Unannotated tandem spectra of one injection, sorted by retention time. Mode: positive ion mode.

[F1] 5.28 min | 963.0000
71.049:9 85.027:22 129.056:50 147.066:51 149.133:11 163.150:10 177.166:8 203.182:14 217.195:14 229.200:8 331.104:10 423.363:35 424.367:17 441.374:24 445.131:9 481.084:20 491.241:29 491.741:26 500.245:46 500.750:14 501.252:10 507.134:100 508.135:14 523.100:12 541.108:17 645.295:8 660.281:11 720.932:9 733.310:20 733.807:13 808.444:10 808.930:10 835.420:17 853.431:19 889.474:13 889.973:9

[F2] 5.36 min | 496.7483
107.086:21 109.101:12 121.101:17 129.056:13 135.116:14 147.118:10 149.133:12 161.135:13 170.997:31 173.134:12 175.149:27 177.166:11 185.014:14 187.150:10 189.008:22 189.165:17 203.181:12 215.181:13 231.020:39 244.999:10 249.030:49 256.056:10 305.020:100 306.024:10 317.056:11 323.031:39 365.041:11 391.057:11 423.363:13 451.077:96 452.079:21 476.233:17 476.738:24 477.236:13 485.238:48 485.743:34

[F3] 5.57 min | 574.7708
107.084:4 109.101:10 127.040:26 133.100:6 135.117:7 145.048:5 145.102:5 147.118:6 175.149:4 177.165:4 187.147:7 189.168:5 201.007:5 201.166:5 203.181:5 205.196:4 215.179:4 217.197:5 229.197:5 261.030:25 279.040:25 280.043:4 293.022:5 335.028:14 347.063:4 407.087:10 425.097:20 426.101:4 481.087:100 482.091:21 485.257:5 541.108:6 554.255:6 563.261:23 563.763:12 564.262:3

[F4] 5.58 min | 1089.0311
85.027:13 101.023:18 127.042:14 129.055:13 145.051:45 147.063:14 163.062:13 203.186:10 217.197:14 245.190:11 331.103:8 423.364:38 424.374:13 481.084:8 482.230:11 482.735:12 489.108:11 507.134:100 508.142:19 541.104:8 651.279:14 817.403:8 944.496:12 963.466:13 964.444:9 981.463:11

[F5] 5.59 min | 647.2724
115.040:3 190.087:5 205.098:5 207.116:4 255.115:9 271.144:4 281.133:3 285.123:3 286.133:4 299.140:100 300.144:25 301.119:9 303.133:4 327.133:7 329.151:3 441.168:11 442.168:4 443.182:10 444.188:3 647.272:38

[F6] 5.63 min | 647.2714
86.098:5 148.074:7 190.088:9 205.092:8 241.107:6 255.112:9 271.145:7 285.125:5 286.135:11 287.144:7 299.142:100 300.140:18 301.115:11 301.152:6 313.150:6 326.118:6 327.136:11 351.139:5 383.168:7 413.177:7 441.166:16 442.173:6 443.182:21 444.179:8 467.226:6 485.232:8 486.230:5 503.242:5 631.321:7 647.270:41

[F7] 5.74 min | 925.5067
127.039:13 141.018:11 145.051:32 149.136:6 159.031:6 163.059:8 163.151:3 175.149:5 177.037:3 187.149:4 189.165:5 201.166:6 203.182:8 205.161:3 205.198:8 207.175:3 217.197:8 218.201:3 219.176:5 229.196:3 365.318:5 366.327:3 405.353:17 406.358:8 423.364:100 424.366:25 425.370:5 567.410:8 581.384:5 582.381:4 599.391:6 600.402:4 725.422:3 922.010:13 923.017:4

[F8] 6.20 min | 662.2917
190.089:6 205.100:3 255.114:13 287.143:3 299.141:5 300.148:7 301.156:4 313.156:100 314.159:22 315.134:9 329.152:6 341.152:11 427.189:5 455.184:14 457.201:14 458.200:4 662.292:17

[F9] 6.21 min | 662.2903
190.087:6 205.097:4 255.114:11 283.111:5 299.141:3 300.147:5 313.157:100 314.160:21 315.137:8 316.139:3 329.150:4 331.130:4 340.145:4 341.152:6 383.164:3 427.188:6 455.183:13 456.187:4 457.199:13 662.289:16

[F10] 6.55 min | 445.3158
69.067:2 85.025:2 95.088:2 109.102:2 387.232:2 402.199:18 403.207:7 420.208:34 421.215:9 422.204:3 437.188:2 438.223:3 445.315:100

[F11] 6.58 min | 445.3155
109.102:4 135.117:3 402.201:22 403.206:5 408.225:3 420.209:35 421.217:9 438.217:3 445.315:100

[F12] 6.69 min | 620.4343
245.937:5 287.953:4 289.943:8 290.929:5 331.956:11 333.953:4 351.963:7 353.956:3 354.942:4 373.963:4 393.972:21 395.963:3 413.979:13 415.974:11 455.990:17 457.987:7 475.995:21 477.990:37 478.984:5 540.007:100 541.011:12 558.016:33 559.023:3

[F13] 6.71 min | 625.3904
475.995:3 477.989:4 540.006:14 558.017:4 622.028:100 623.032:31

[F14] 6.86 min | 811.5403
811.536:100

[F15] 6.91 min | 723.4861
723.486:100

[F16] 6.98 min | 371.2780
124.086:3 283.266:11 324.324:4 371.278:100

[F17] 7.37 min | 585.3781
585.306:5 585.373:100

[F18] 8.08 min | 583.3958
558.025:4 581.377:3 583.393:100

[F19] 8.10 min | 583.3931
283.269:5 311.301:4 558.022:10 583.394:100

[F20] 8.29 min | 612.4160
283.262:10 284.270:6 477.152:5 531.222:6 610.575:5 612.415:100

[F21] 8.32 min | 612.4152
255.238:7 283.265:8 284.268:5 284.814:4 612.416:100

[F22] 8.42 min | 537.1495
73.047:16 91.058:4 149.047:8 167.056:8 207.035:14 209.031:4 223.064:57 224.065:11 225.044:47 226.056:4 227.041:10 256.270:8 267.001:25 268.987:7 281.053:16 282.054:8 283.044:4 285.013:57 286.010:7 287.012:14 297.088:10 299.062:33 300.068:16 301.061:4 303.018:11 309.281:5 311.297:6 355.071:100 356.074:38 357.070:21 359.030:7 363.173:4 371.102:11 372.106:6 535.287:4

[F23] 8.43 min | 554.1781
73.046:14 149.045:9 168.059:4 199.136:7 207.035:19 223.065:100 224.065:16 225.046:46 226.041:12 227.024:6 266.999:18 268.004:4 281.052:36 282.056:7 283.050:5 285.012:31 286.010:18 287.011:9 297.085:7 299.064:58 300.067:13 301.061:13 303.021:7 311.301:5 341.019:4 355.072:88 356.073:43 357.069:22 358.071:9 359.026:8 371.107:15 373.081:7 550.627:22 551.634:47 552.645:6

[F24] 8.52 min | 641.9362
283.264:18 311.296:23 621.428:8 638.612:11 641.937:100

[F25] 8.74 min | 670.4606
311.298:9 312.306:5 670.456:100

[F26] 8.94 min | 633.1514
74.050:1 149.047:3 223.066:7 224.063:2 225.047:5 226.053:1 227.042:1 267.002:2 268.999:3 270.002:1 270.977:1 281.051:2 282.054:1 283.054:3 283.262:1 285.013:4 286.010:3 287.009:4 299.065:5 300.062:5 301.059:6 302.066:2 309.280:1 311.293:2 343.015:2 355.072:11 356.072:6 357.068:16 358.072:5 359.034:3 360.032:3 361.031:3 373.105:3 431.088:1 633.150:100

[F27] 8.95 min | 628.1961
73.048:6 149.046:9 167.058:5 207.032:5 223.065:61 224.064:14 225.046:28 226.046:3 227.043:4 267.001:20 268.000:6 281.053:14 282.054:5 283.042:4 285.012:42 286.013:8 287.010:4 297.082:7 299.065:48 300.065:10 301.061:7 341.020:12 342.022:5 355.073:100 356.072:31 357.073:16 358.072:6 359.033:21 360.032:8 361.030:4 371.101:21 372.102:6 373.074:6 373.104:7 429.087:11 431.083:3

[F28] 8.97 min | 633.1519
73.047:2 151.047:1 162.908:1 207.034:1 209.032:1 223.065:8 225.047:3 225.063:4 226.045:2 227.042:1 267.003:2 268.995:3 281.051:2 283.052:3 285.013:4 286.013:3 287.010:6 299.060:7 300.063:4 301.065:3 302.062:2 342.016:1 343.021:1 355.072:8 356.072:9 357.069:13 358.072:5 359.028:1 360.030:3 361.029:3 371.102:2 372.107:1 373.098:3 374.100:1 431.091:2 633.151:100

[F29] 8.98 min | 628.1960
73.047:6 91.057:3 149.047:9 167.053:5 207.034:7 223.065:48 224.066:9 225.044:21 226.043:3 267.000:13 268.000:4 281.054:19 282.053:3 285.012:31 286.014:3 287.012:6 297.085:6 299.064:40 300.065:10 301.061:6 303.027:3 341.018:12 342.019:5 355.072:100 356.073:34 357.069:14 359.031:23 360.028:5 361.030:4 371.105:19 372.103:5 373.092:6 429.089:6

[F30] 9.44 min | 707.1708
73.048:3 147.065:1 223.065:2 224.066:2 225.063:3 266.997:2 268.996:1 281.053:1 282.054:2 283.050:2 285.012:2 286.004:1 287.011:3 299.067:3 300.065:2 301.062:4 341.020:2 342.023:1 343.020:2 344.023:2 355.071:5 356.072:4 357.071:7 358.068:3 359.030:1 360.033:3 361.032:4 362.035:1 371.101:3 372.108:1 430.088:2 431.091:1 707.170:100

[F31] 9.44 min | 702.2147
73.047:3 91.057:7 149.045:3 167.058:5 207.036:4 223.066:40 224.066:7 225.046:17 266.999:7 281.052:17 282.062:4 285.013:23 286.013:9 297.081:10 299.064:45 300.064:10 341.020:17 342.022:7 355.073:100 356.071:30 357.069:18 358.072:5 359.030:32 360.032:15 361.024:6 371.101:18 372.102:6 373.096:5 429.088:23 430.093:7 431.088:7 445.120:7 446.123:4

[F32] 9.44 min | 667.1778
73.047:15 74.053:4 147.066:9 149.045:28 167.057:24 207.034:8 221.088:26 222.087:8 225.047:34 226.046:5 239.096:44 240.097:9 267.002:11 268.001:8 281.051:10 284.814:10 285.013:13 287.008:8 299.066:10 311.298:34 312.302:14 324.991:7 341.021:70 342.020:20 343.013:14 355.071:52 356.073:5 357.069:10 359.028:100 360.029:34 361.030:19 419.000:11 429.087:29 430.089:19 431.095:11 475.005:5

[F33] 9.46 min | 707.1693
91.057:1 149.044:1 167.058:1 223.065:6 224.067:2 225.061:2 227.039:1 267.002:1 267.995:1 281.048:1 285.013:2 286.011:2 297.083:2 299.065:3 300.069:2 301.062:4 302.068:1 341.020:1 343.013:2 355.072:8 356.073:6 357.071:9 358.072:4 359.033:3 360.025:2 361.026:4 362.026:2 371.101:2 373.101:2 374.098:1 429.088:2 430.089:1 431.084:2 432.085:1 447.122:1 707.169:100

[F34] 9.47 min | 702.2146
73.048:5 91.058:4 149.047:10 167.057:5 207.032:5 223.065:44 224.067:11 225.047:20 267.000:11 281.054:22 282.051:4 285.012:24 286.014:11 287.006:5 297.082:10 299.063:38 300.063:7 301.059:7 341.019:24 342.019:9 343.022:8 355.073:100 356.073:30 357.072:14 358.065:5 359.031:43 360.033:10 361.032:8 371.103:19 372.105:7 373.095:6 429.089:21 430.092:8 431.090:4 447.125:4

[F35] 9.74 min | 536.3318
225.044:11 253.043:17 266.998:11 281.060:5 281.296:8 282.281:100 283.283:6 299.306:15 303.014:4 309.106:26 310.111:7 318.790:7 355.074:9 359.036:4 363.175:6 363.793:9 365.170:40 366.172:5 381.812:5 408.786:6 421.239:5 499.280:6

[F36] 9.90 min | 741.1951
73.046:7 147.066:24 149.045:37 150.047:5 167.057:22 207.034:10 221.086:20 225.046:21 239.096:21 240.101:7 241.094:5 281.053:58 282.054:10 283.052:7 285.011:13 299.064:100 300.064:33 301.061:18 302.063:5 326.968:6 341.020:27 342.022:12 343.017:6 344.981:19 345.980:8 355.072:26 356.071:7 359.030:52 360.033:18 361.029:7 415.039:31 416.039:9 417.037:8 429.091:12 430.091:6 503.108:7

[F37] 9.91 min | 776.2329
73.047:4 149.045:8 167.055:7 223.065:29 224.065:9 225.046:9 239.097:3 267.003:9 268.003:3 281.053:18 282.053:9 285.012:22 286.010:5 297.084:8 299.063:40 300.065:12 301.060:7 341.020:15 342.016:4 355.072:100 356.074:37 357.070:21 358.068:4 359.031:34 360.029:10 361.028:6 371.103:29 372.103:11 373.092:7 415.038:6 429.091:21 430.088:10 431.091:6 445.124:7 446.119:5 504.107:3

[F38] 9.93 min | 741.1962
73.046:13 147.067:22 149.046:46 167.057:29 168.056:5 207.033:5 221.086:17 225.046:22 239.097:22 240.098:6 267.000:6 281.053:53 282.055:14 283.047:5 285.012:12 299.063:100 300.062:22 301.060:16 326.967:9 341.018:28 342.020:10 343.018:8 344.980:15 345.979:5 346.977:5 355.074:19 356.069:6 359.031:57 360.029:18 361.029:10 415.036:27 416.039:10 417.038:8 429.091:11 430.091:6 503.110:5

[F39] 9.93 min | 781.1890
73.046:4 149.047:2 167.056:3 223.066:8 224.066:4 225.059:4 226.048:2 227.045:2 267.002:2 281.052:4 282.052:2 285.011:5 286.012:2 287.012:5 297.082:2 299.065:7 300.063:6 301.059:5 341.020:3 342.023:3 343.021:2 355.071:17 356.072:12 357.070:14 358.068:4 359.033:4 359.066:2 360.030:4 361.027:5 371.101:5 372.104:4 373.099:4 429.094:3 430.089:3 431.093:4 781.188:100

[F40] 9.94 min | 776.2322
73.046:6 149.047:6 167.057:6 207.036:3 223.065:26 224.066:6 225.045:12 239.098:3 267.001:9 281.053:18 282.052:6 285.011:20 286.011:4 297.085:8 298.084:4 299.064:48 300.065:10 301.060:5 341.021:14 342.021:3 355.071:100 356.072:32 357.070:26 358.073:4 359.031:37 360.030:10 361.029:8 371.102:34 372.103:13 373.098:10 429.091:21 430.092:8 431.090:8 445.122:7 446.120:5 503.109:4

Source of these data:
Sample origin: Acinonyx jubatus
Mass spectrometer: maXis
Method: C18 UHPLC, maXis Q-TOF, positive mode
Material: feces
Treatment: beef-only diet
Extract: 50% methanol
Dataset: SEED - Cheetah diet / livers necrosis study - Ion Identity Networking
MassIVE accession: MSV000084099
